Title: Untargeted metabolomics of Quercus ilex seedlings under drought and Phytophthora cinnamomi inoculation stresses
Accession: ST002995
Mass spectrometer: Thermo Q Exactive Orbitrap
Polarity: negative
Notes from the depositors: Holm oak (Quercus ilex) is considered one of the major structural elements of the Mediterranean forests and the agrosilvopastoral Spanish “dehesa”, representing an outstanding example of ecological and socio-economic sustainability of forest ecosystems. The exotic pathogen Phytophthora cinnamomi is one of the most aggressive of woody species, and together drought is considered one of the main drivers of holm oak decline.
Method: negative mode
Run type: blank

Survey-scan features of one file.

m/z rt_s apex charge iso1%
311.8506 24 1.7e5 - -
231.9312 25 1.9e6 - -
180.8993 25 4.3e5 - -
179.8918 25 2.3e5 - -
195.8104 25 1.7e5 - -
75.0086 25 7.7e5 - -
186.9337 25 3.4e5 - -
173.9258 25 3.0e5 - -
187.9414 25 2.8e5 - -
197.8076 25 2.7e5 - -
129.9362 25 1.6e5 - -
206.9723 25 3.1e6 1 5
212.9383 25 1.8e6 - -
184.9434 25 1.5e6 - -
150.9826 25 9.6e5 - -
256.9547 25 8.9e5 - -
280.9253 25 4.4e5 - -
228.9595 25 4.2e5 - -
308.9260 25 3.6e5 - -
264.9096 25 3.1e5 - -
310.9148 25 2.8e5 - -
246.9646 25 2.3e5 - -
230.9488 25 2.2e5 - -
282.9202 25 2.1e5 - -
329.8655 25 2.0e5 - -
295.9047 25 1.9e5 - -
323.8996 25 1.8e5 - -
156.9485 25 1.7e5 - -
332.8965 25 1.6e5 - -
162.8388 26 2.7e5 - -
258.9436 26 2.6e5 - -
160.8417 26 2.5e5 - -
360.8971 26 2.2e5 - -
262.9207 26 6.7e5 - -
159.9789 26 5.0e5 - -
112.4196 26 4.9e5 - -
113.5544 26 4.7e5 - -
164.9442 26 4.0e5 - -
130.9834 26 3.9e5 - -
232.9311 26 3.9e5 - -
278.9368 26 2.2e5 - -
192.9390 26 2.1e5 - -
330.9082 26 1.9e5 - -
308.9351 26 1.7e5 - -
268.8699 26 1.6e5 - -
158.9783 26 3.7e6 1 2
242.9430 26 1.6e6 1 5
164.9269 26 1.5e6 - -
208.9166 26 1.4e6 - -
272.8984 26 1.3e6 - -
210.9496 26 1.2e6 1 14
304.9137 26 8.6e5 - -
216.8983 26 4.8e5 - -
371.8491 26 4.0e5 - -
310.8795 26 4.0e5 - -
166.9240 26 3.9e5 - -
324.8695 26 3.8e5 - -
288.9360 26 3.6e5 - -
180.9217 26 3.5e5 - -
320.8860 26 3.1e5 - -
148.9494 26 3.0e5 - -
170.8329 26 2.6e5 - -
372.9007 26 2.2e5 - -
326.8516 26 2.1e5 - -
280.9403 26 2.0e5 - -
294.9021 26 2.0e5 - -
168.8359 26 2.0e5 - -
378.8664 26 1.9e5 - -
271.8990 26 1.8e5 - -
218.8952 26 1.8e5 - -
241.9130 26 1.6e5 - -
200.9207 26 1.5e5 - -
362.8502 26 1.5e5 - -
230.9554 26 1.5e5 - -
278.8983 27 1.7e6 - -
248.9090 27 1.0e6 - -
294.9143 27 6.7e5 - -
146.9610 27 6.6e5 - -
346.8855 27 4.3e5 - -
260.8878 27 4.2e5 - -
365.8831 27 3.8e5 - -
291.8832 27 2.2e5 - -
334.8597 27 1.9e5 - -
328.8937 27 1.8e5 - -
246.8860 27 1.6e5 - -
330.8696 27 5.3e5 - -
300.8803 27 2.7e5 - -
398.8571 27 1.6e5 - -
96.9600 27 1.7e6 - -
113.5536 27 3.1e5 - -
208.9346 27 2.3e5 - -
234.9127 27 1.8e5 - -
172.9576 28 1.9e6 - -
218.9630 28 8.0e5 - -
252.9238 28 4.1e5 - -
154.9467 28 2.5e5 - -
212.9890 28 1.8e5 - -
310.9015 28 1.8e5 - -
173.9572 28 1.8e5 - -
132.8676 28 2.2e6 - -
244.9605 28 1.5e5 - -
222.9152 28 6.6e5 - -
310.9303 28 4.5e5 - -
176.9619 28 3.4e5 - -
266.9046 28 3.0e5 - -
378.9177 28 2.2e5 - -
142.9959 28 1.6e5 - -
314.8816 28 1.5e5 - -
364.8557 28 1.5e5 - -
384.9345 29 3.6e6 - -
322.9132 29 3.3e6 - -
284.9154 29 3.0e6 - -
102.9566 29 2.4e6 - -
300.9313 29 1.9e6 - -
152.9778 29 1.7e6 - -
390.9007 29 1.6e6 - -
452.9220 29 1.5e6 - -
352.9026 29 1.4e6 - -
520.9089 29 1.1e6 - -
264.9339 29 1.1e6 - -
154.9734 29 9.4e5 - -
371.9002 29 8.9e5 - -
104.9537 29 8.5e5 - -
374.8844 29 7.8e5 - -
458.8881 29 7.6e5 - -
238.9313 29 6.2e5 - -
244.8970 29 6.2e5 - -
306.8972 29 5.7e5 - -
197.9629 29 5.7e5 - -
186.9385 29 5.4e5 - -
312.8843 29 5.1e5 - -
326.9027 29 5.1e5 - -
84.9906 29 5.0e5 - -
442.8721 29 5.0e5 - -
210.8836 29 4.9e5 - -
128.9593 29 4.8e5 - -
306.9183 29 4.7e5 - -
214.9337 29 4.3e5 - -
394.8899 29 4.1e5 - -
270.9000 29 4.0e5 - -
332.8688 29 4.0e5 - -
439.8876 29 3.8e5 - -
334.9105 29 3.7e5 - -
170.9442 29 3.7e5 - -
332.9215 29 3.5e5 - -
212.8815 29 3.5e5 - -
338.8873 29 3.4e5 - -
526.8748 29 3.3e5 - -
184.9156 29 3.2e5 - -
445.8535 29 3.1e5 - -
129.9756 29 3.0e5 - -
146.9461 29 2.9e5 - -
290.9027 29 2.8e5 - -
112.4234 29 2.6e5 - -
406.8747 29 2.6e5 - -
186.9292 29 2.6e5 - -
374.9052 29 2.5e5 - -
368.9184 29 2.5e5 - -
204.9567 29 2.5e5 - -
467.8353 29 2.4e5 - -
396.8666 29 2.4e5 - -
380.8718 29 2.3e5 - -
240.9284 29 2.3e5 - -
328.8790 29 2.3e5 - -
299.9185 29 2.2e5 1 27
420.8900 29 2.2e5 - -
400.8561 29 2.1e5 - -
399.8479 29 2.1e5 - -
246.8943 29 2.1e5 - -
510.8589 29 2.0e5 - -
343.9052 29 2.0e5 - -
238.9099 29 1.9e5 - -
532.8407 29 1.7e5 - -
494.8439 29 1.6e5 - -
358.8685 29 1.5e5 - -
377.8661 29 5.9e5 - -
426.8559 29 3.0e5 - -
340.8763 29 2.3e5 - -
342.8733 29 2.3e5 - -
224.9122 29 2.2e5 - -
451.8196 29 1.7e5 - -
468.8434 29 1.5e5 - -
309.8789 29 1.6e6 - -
136.8629 29 6.1e5 - -
264.8814 29 5.8e5 - -
275.9180 29 4.7e5 - -
404.8738 29 3.9e5 - -
274.8867 29 3.6e5 - -
112.4190 29 3.2e5 - -
266.9234 29 3.1e5 - -
383.8322 29 2.7e5 - -
260.9157 29 1.8e5 - -
132.8676 30 2.5e6 - -
336.8866 30 1.1e6 - -
456.8461 30 1.8e5 - -
113.5574 30 2.6e5 - -
370.8679 30 1.5e5 - -
172.9575 30 1.6e6 - -
252.9238 30 3.3e5 - -
310.9016 30 2.0e5 - -
278.9296 30 2.0e5 - -
341.8501 30 1.9e5 - -
154.9280 30 2.2e6 - -
112.9894 30 1.8e6 - -
89.0243 30 1.1e6 - -
225.0612 30 2.9e5 - -
335.8904 30 1.9e5 - -
146.0457 30 1.6e5 - -
563.1817 31 3.8e5 - -
179.0558 31 3.3e5 - -
162.8388 31 2.2e5 - -
227.8939 31 2.1e5 - -
277.0324 31 1.8e5 - -
199.8991 31 1.6e5 - -
112.4208 31 5.3e5 - -
134.8944 31 2.2e5 - -
160.8416 31 1.8e5 - -
146.9657 31 5.5e5 - -
197.8076 31 4.7e5 - -
195.8105 31 3.2e5 - -
159.9649 31 2.4e5 - -
401.1292 31 2.3e5 - -
181.9470 32 5.6e5 - -
94.9806 32 1.9e5 - -
97.9736 32 1.5e5 - -
387.1137 32 2.9e6 1 17
439.0852 32 1.2e6 - -
341.1080 32 4.8e5 - -
549.1664 32 3.2e5 - -
289.0325 32 3.0e5 - -
455.1011 32 2.5e5 - -
377.0849 32 2.3e5 - -
142.9748 32 2.7e6 - -
191.0558 32 2.3e6 - -
110.9757 32 1.9e6 - -
105.0191 32 3.0e5 - -
244.9606 32 2.0e5 - -
145.9305 33 1.9e6 - -
100.9334 33 1.4e6 - -
98.9489 33 6.3e5 - -
133.0139 33 5.8e5 - -
358.8188 33 4.0e5 - -
345.8342 33 3.6e5 - -
100.9459 33 3.5e5 - -
212.9105 33 2.9e5 - -
307.8555 33 2.8e5 - -
115.9201 33 2.5e5 - -
101.9335 33 2.5e5 - -
443.8110 33 2.2e5 - -
160.9353 33 2.2e5 - -
233.9303 33 7.8e5 - -
221.9464 33 1.3e6 - -
75.0086 33 8.0e5 - -
113.5542 33 7.7e5 - -
112.4196 33 5.4e5 - -
352.8527 33 3.7e5 - -
184.9940 33 3.1e5 - -
391.8399 33 2.0e5 - -
99.0086 33 1.7e5 - -
139.0034 33 1.6e5 - -
103.0036 33 1.6e5 - -
89.0243 34 1.2e6 1 7
87.0086 34 8.3e5 - -
112.4207 34 8.1e5 - -
200.9329 34 4.2e5 - -
199.8046 34 2.4e5 - -
273.8268 34 1.9e5 - -
230.9992 34 1.9e5 - -
102.9333 34 1.7e5 - -
89.0243 35 1.2e6 1 7
75.0086 35 8.1e5 - -
99.0085 35 1.6e5 - -
190.9042 35 1.5e5 - -
117.9285 35 1.4e6 - -
384.9344 35 1.7e5 - -
130.9439 35 3.0e5 - -
153.8684 35 1.8e5 - -
113.5544 36 6.6e5 - -
198.8945 36 4.5e5 - -
112.9472 36 2.3e5 - -
143.0347 36 1.5e5 - -
254.8527 36 1.5e5 - -
156.9249 36 7.1e5 - -
114.9338 36 6.5e5 - -
140.9858 36 4.8e5 - -
316.8528 36 4.7e5 - -
236.8870 36 3.2e5 - -
164.9474 36 3.0e5 - -
314.9048 37 2.1e6 - -
132.9461 37 9.3e5 - -
434.8638 37 3.5e5 - -
278.8983 37 3.4e5 - -
296.8709 37 2.0e5 - -
197.8946 37 1.9e5 - -
354.8500 37 1.5e5 - -
334.8504 37 1.5e5 - -
412.8816 37 5.4e5 - -
174.9466 37 3.8e5 - -
284.8682 37 2.5e5 - -
463.8039 37 1.5e5 - -
292.9230 37 1.2e6 - -
294.8706 37 7.0e5 - -
196.8942 38 2.7e6 - -
465.7931 38 2.6e5 - -
98.9556 38 2.5e5 - -
391.8399 38 2.4e5 - -
367.8159 38 2.1e5 - -
227.9125 38 2.1e5 - -
441.8221 38 1.9e5 - -
204.9019 38 2.1e6 - -
247.8574 38 1.2e6 - -
291.8741 38 1.1e6 - -
293.8631 38 9.6e5 - -
98.9736 38 7.4e5 - -
112.4203 38 7.2e5 - -
315.8446 38 5.9e5 - -
213.8968 38 4.2e5 - -
345.8341 38 3.3e5 - -
97.4222 38 1.9e5 - -
96.5194 38 1.7e5 - -
142.9748 38 2.7e6 - -
89.0243 38 1.4e6 - -
239.8963 38 4.4e5 - -
443.8112 38 2.6e5 - -
158.9251 38 1.8e5 - -
346.8421 38 3.0e5 - -
208.9347 39 1.8e5 - -
241.8819 40 2.2e5 - -
98.9736 40 8.2e5 - -
99.0087 40 2.0e5 - -
117.0554 40 1.6e5 - -
248.9599 41 2.9e6 1 5
113.5544 41 1.2e6 - -
112.4207 41 1.2e6 - -
210.9621 41 2.3e6 - -
272.8893 41 5.1e5 - -
358.8189 41 3.1e5 - -
96.5205 41 1.5e5 - -
113.5560 41 7.6e5 - -
112.4191 41 7.6e5 - -
197.9398 41 5.1e5 - -
113.5580 41 4.3e5 - -
89.0243 42 2.1e6 - -
190.9043 42 1.5e5 - -
299.8501 42 2.3e5 - -
113.5466 42 1.8e5 - -
112.4280 42 1.7e5 - -
75.0086 42 6.8e5 - -
208.9828 43 2.3e5 - -
89.0243 44 2.3e6 1 4
112.9467 44 3.4e5 - -
233.8598 44 1.9e5 - -
98.9737 44 7.9e5 - -
112.4217 44 3.0e5 - -
157.0115 44 1.9e5 - -
112.9603 45 1.8e5 - -
113.0247 45 4.6e5 - -
112.9449 45 2.2e5 - -
113.5549 46 8.5e5 - -
112.4202 46 8.4e5 - -
97.4216 46 1.7e5 - -
98.0246 46 1.8e5 - -
113.0231 47 3.4e5 - -
75.0086 48 8.2e5 - -
89.0243 48 1.1e6 - -
112.4203 50 7.3e5 - -
96.5195 50 1.7e5 - -
97.4226 50 1.5e5 - -
89.0243 51 1.3e6 - -
87.0086 51 7.8e5 - -
113.5556 51 7.4e5 - -
112.4190 51 6.7e5 - -
102.9566 51 6.4e5 - -
75.0086 51 7.1e5 - -
113.0116 52 1.6e5 - -
75.0086 52 7.3e5 - -
117.0192 52 3.2e5 - -
195.8105 53 3.0e5 - -
188.9073 53 2.9e5 - -
197.8076 54 3.8e5 - -
352.8526 54 3.5e5 - -
381.8108 54 2.1e5 - -
199.8047 54 1.8e5 - -
113.5572 54 3.3e5 - -
75.0086 54 7.0e5 - -
87.0086 55 8.1e5 - -
134.9432 55 3.6e5 - -
113.5525 55 1.5e5 - -
142.9748 55 2.5e6 - -
113.5540 56 6.1e5 - -
112.4208 56 5.9e5 - -
343.8452 56 2.1e5 - -
113.0242 58 3.9e5 - -
75.0086 59 7.3e5 - -
142.9748 60 2.5e6 - -
89.0243 60 1.4e6 - -
98.9737 60 7.6e5 - -
114.9515 60 2.0e5 - -
278.8549 60 2.0e5 - -
112.4193 60 7.0e5 - -
